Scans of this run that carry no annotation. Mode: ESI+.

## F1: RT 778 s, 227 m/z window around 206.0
100.116 -> 100
55.055 -> 25
91.059 -> 18
98.988 -> 17
95.053 -> 14
83.093 -> 13
67.054 -> 12
81.077 -> 12
95.090 -> 11
79.059 -> 10
107.050 -> 10
62.929 -> 9
65.039 -> 9
69.070 -> 9
123.024 -> 9
57.070 -> 8
53.039 -> 8
59.061 -> 8
109.101 -> 7
101.118 -> 7
105.071 -> 7
93.074 -> 7
71.049 -> 6
59.049 -> 5
107.087 -> 5
51.023 -> 5
115.054 -> 5
121.101 -> 5
64.927 -> 5
78.999 -> 5
77.041 -> 5
149.024 -> 4
119.086 -> 4
105.046 -> 4
57.034 -> 4
128.062 -> 4

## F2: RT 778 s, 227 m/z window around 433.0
55.055 -> 100
100.116 -> 77
393.311 -> 47
98.988 -> 43
83.093 -> 28
375.301 -> 21
210.149 -> 20
67.054 -> 16
415.293 -> 15
182.154 -> 15
111.044 -> 13
81.077 -> 13
394.314 -> 12
82.073 -> 11
83.057 -> 11
91.059 -> 10
100.079 -> 10
227.176 -> 9
69.070 -> 9
79.059 -> 8
343.307 -> 8
95.090 -> 7
57.070 -> 6
73.047 -> 6
59.061 -> 5
56.058 -> 5
93.074 -> 5
376.304 -> 5
105.071 -> 5
213.178 -> 5
101.118 -> 5
91.063 -> 5
228.160 -> 5
242.175 -> 4
337.212 -> 4
369.239 -> 4

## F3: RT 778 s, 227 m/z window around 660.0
100.116 -> 100
182.154 -> 50
210.149 -> 33
69.034 -> 28
209.165 -> 21
83.093 -> 15
111.044 -> 13
55.055 -> 13
128.071 -> 12
139.087 -> 8
101.118 -> 7
183.158 -> 6
100.079 -> 6
226.191 -> 6
140.071 -> 6
211.152 -> 5
110.060 -> 4
112.076 -> 3
127.087 -> 3

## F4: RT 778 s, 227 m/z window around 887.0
128.954 -> 100
164.921 -> 72
210.149 -> 39
112.896 -> 31
147.003 -> 27
96.925 -> 27
209.165 -> 27
89.066 -> 25
144.928 -> 23
100.116 -> 21
80.955 -> 20
81.077 -> 20
95.090 -> 19
180.895 -> 16
93.074 -> 15
97.068 -> 15
87.050 -> 15
121.101 -> 15
123.081 -> 15
103.016 -> 14
101.062 -> 14
109.101 -> 14
162.977 -> 14
107.087 -> 13
111.081 -> 12
91.059 -> 12
114.893 -> 12
119.086 -> 11
99.048 -> 11
135.081 -> 11
86.103 -> 10
109.065 -> 10
133.101 -> 10
111.044 -> 10
98.922 -> 10
306.851 -> 10

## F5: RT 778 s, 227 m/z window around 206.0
100.115 -> 100
55.055 -> 23
91.059 -> 17
98.988 -> 17
123.024 -> 15
95.053 -> 13
83.093 -> 12
95.090 -> 10
81.077 -> 10
79.059 -> 10
107.050 -> 10
67.054 -> 10
65.039 -> 9
62.929 -> 9
69.070 -> 8
57.070 -> 7
59.061 -> 6
109.101 -> 6
53.039 -> 6
107.087 -> 6
71.049 -> 6
93.074 -> 6
101.118 -> 6
123.035 -> 5
105.071 -> 5
59.049 -> 5
78.999 -> 5
51.023 -> 4
121.101 -> 4
128.062 -> 4
77.041 -> 4
119.086 -> 4
115.054 -> 4
105.046 -> 4
64.927 -> 4
97.105 -> 4

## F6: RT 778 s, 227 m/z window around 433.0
55.055 -> 100
100.116 -> 84
98.988 -> 45
393.311 -> 33
83.093 -> 28
210.149 -> 24
73.047 -> 18
182.154 -> 18
111.044 -> 14
375.301 -> 13
67.054 -> 12
82.073 -> 12
83.057 -> 11
81.077 -> 11
355.070 -> 11
100.079 -> 11
91.063 -> 11
227.176 -> 11
343.307 -> 10
415.293 -> 10
91.059 -> 9
285.010 -> 8
79.059 -> 7
394.314 -> 7
69.070 -> 7
57.070 -> 7
95.090 -> 6
101.118 -> 6
228.160 -> 5
213.178 -> 5
59.061 -> 5
369.239 -> 5
242.175 -> 5
105.071 -> 5
56.058 -> 4
337.212 -> 4

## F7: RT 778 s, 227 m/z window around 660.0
100.116 -> 100
182.154 -> 48
210.149 -> 33
69.034 -> 26
209.165 -> 21
83.093 -> 14
111.044 -> 12
128.071 -> 12
55.055 -> 11
139.087 -> 8
101.118 -> 7
226.191 -> 6
100.079 -> 6
183.157 -> 6
140.071 -> 6
211.152 -> 4
127.087 -> 4
112.076 -> 4
110.060 -> 4

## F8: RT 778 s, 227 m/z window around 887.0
128.954 -> 100
164.921 -> 70
210.149 -> 41
112.896 -> 36
96.925 -> 30
89.066 -> 28
209.165 -> 27
147.003 -> 26
144.928 -> 26
80.955 -> 24
100.116 -> 21
95.090 -> 21
81.077 -> 20
97.068 -> 17
180.895 -> 16
109.101 -> 16
87.050 -> 14
121.101 -> 14
107.087 -> 14
162.977 -> 14
93.074 -> 13
101.062 -> 13
123.081 -> 13
91.060 -> 13
103.015 -> 13
111.044 -> 13
133.101 -> 12
111.081 -> 12
114.893 -> 12
99.048 -> 11
83.093 -> 11
135.081 -> 11
119.086 -> 11
98.922 -> 11
86.103 -> 11
109.065 -> 11

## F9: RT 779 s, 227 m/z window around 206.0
100.116 -> 100
55.055 -> 23
91.059 -> 17
98.988 -> 17
123.024 -> 13
95.053 -> 13
83.093 -> 11
67.054 -> 10
81.077 -> 10
95.090 -> 10
79.059 -> 10
69.070 -> 9
65.039 -> 9
107.050 -> 8
62.929 -> 8
57.070 -> 7
109.101 -> 7
101.118 -> 7
59.061 -> 7
105.071 -> 6
53.039 -> 6
107.087 -> 6
59.049 -> 6
71.049 -> 6
93.074 -> 5
78.999 -> 5
121.101 -> 5
77.041 -> 5
119.086 -> 4
85.072 -> 4
115.054 -> 4
128.062 -> 4
51.023 -> 4
149.023 -> 4
105.046 -> 4
64.927 -> 4

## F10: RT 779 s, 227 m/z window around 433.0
55.055 -> 100
100.116 -> 88
98.988 -> 43
83.093 -> 29
73.047 -> 28
210.149 -> 22
91.063 -> 20
393.311 -> 20
355.070 -> 19
182.154 -> 19
111.044 -> 14
285.010 -> 14
82.073 -> 14
227.175 -> 11
91.059 -> 11
83.057 -> 11
67.054 -> 10
100.079 -> 10
343.307 -> 10
81.077 -> 9
375.300 -> 8
356.070 -> 7
79.059 -> 6
57.070 -> 6
69.070 -> 6
209.165 -> 5
415.293 -> 5
59.061 -> 5
110.060 -> 5
101.118 -> 5
213.178 -> 5
337.212 -> 5
56.058 -> 4
95.090 -> 4
242.175 -> 4
369.239 -> 4

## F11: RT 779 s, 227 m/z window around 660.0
100.115 -> 100
182.154 -> 49
210.149 -> 33
209.165 -> 22
69.034 -> 18
83.093 -> 15
128.071 -> 12
111.044 -> 12
55.055 -> 11
139.087 -> 8
101.118 -> 6
226.191 -> 6
100.079 -> 6
183.157 -> 6
140.071 -> 5
211.152 -> 5
110.060 -> 4
112.076 -> 3
127.087 -> 3

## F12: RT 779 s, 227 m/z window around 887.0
128.954 -> 100
164.921 -> 64
210.149 -> 39
112.896 -> 30
96.925 -> 29
147.003 -> 27
209.165 -> 26
89.066 -> 26
144.928 -> 25
80.955 -> 22
95.090 -> 22
100.116 -> 20
81.077 -> 18
180.895 -> 17
123.080 -> 16
97.068 -> 15
121.101 -> 15
101.062 -> 14
109.101 -> 14
107.087 -> 14
103.015 -> 14
114.893 -> 14
93.074 -> 13
87.050 -> 13
91.059 -> 12
162.977 -> 12
111.044 -> 12
99.048 -> 11
109.065 -> 11
133.101 -> 11
119.086 -> 11
86.103 -> 11
111.081 -> 11
95.054 -> 10
135.080 -> 10
105.071 -> 9

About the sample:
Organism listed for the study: Air samples (PM2.5)
Mass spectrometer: Q Exactive HF-X
Study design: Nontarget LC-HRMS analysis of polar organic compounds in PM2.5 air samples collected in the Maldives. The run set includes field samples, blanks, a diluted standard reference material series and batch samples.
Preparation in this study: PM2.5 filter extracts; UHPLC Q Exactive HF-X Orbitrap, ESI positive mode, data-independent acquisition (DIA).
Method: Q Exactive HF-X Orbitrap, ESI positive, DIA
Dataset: MCOH LC-Orbitrap HRMS ESI+ POC Dataset
Keywords: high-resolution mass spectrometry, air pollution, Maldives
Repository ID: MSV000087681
